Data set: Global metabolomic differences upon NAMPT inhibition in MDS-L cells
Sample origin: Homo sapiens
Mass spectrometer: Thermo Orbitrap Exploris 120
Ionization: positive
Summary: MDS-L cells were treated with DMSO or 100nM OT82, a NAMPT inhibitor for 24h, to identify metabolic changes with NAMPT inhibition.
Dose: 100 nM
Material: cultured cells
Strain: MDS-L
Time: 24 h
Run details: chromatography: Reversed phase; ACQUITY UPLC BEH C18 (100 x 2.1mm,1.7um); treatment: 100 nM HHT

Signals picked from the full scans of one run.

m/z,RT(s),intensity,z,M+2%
227.983,104,7.1e4,-,-
830.756,105,5.0e5,-,-
709.792,105,4.8e5,-,-
712.077,105,4.3e5,-,-
712.506,105,3.7e5,-,-
831.090,105,3.3e5,-,-
710.365,105,3.1e5,-,-
830.589,105,3.0e5,3,-
712.649,105,2.7e5,-,-
623.318,105,2.1e5,-,-
623.444,105,2.0e5,-,-
621.194,105,1.9e5,-,-
195.123,105,1.8e5,-,-
711.934,105,1.5e5,1,-
830.422,105,1.4e5,1,-
708.368,105,1.4e5,-,-
712.793,105,1.1e5,-,-
800.134,105,1.0e5,-,-
334.479,105,1.0e5,-,-
922.925,105,9.8e4,-,-
623.694,105,9.1e4,-,-
324.621,105,8.6e4,-,-
267.985,105,7.7e4,-,-
324.420,105,7.7e4,-,-
166.086,105,7.5e4,-,-
192.138,105,6.9e4,-,-
334.730,105,6.8e4,-,-
232.154,105,5.7e4,-,-
147.031,105,5.6e4,-,-
317.714,105,5.1e4,-,-
222.113,105,4.1e4,-,-
298.097,105,3.3e5,-,-
708.512,105,1.5e5,-,-
823.763,105,8.9e4,-,-
708.225,105,8.2e4,-,-
317.881,105,7.8e4,-,-
304.864,105,7.7e4,-,-
293.191,105,6.5e4,-,-
290.189,105,5.6e4,-,-
173.030,105,4.6e4,-,-
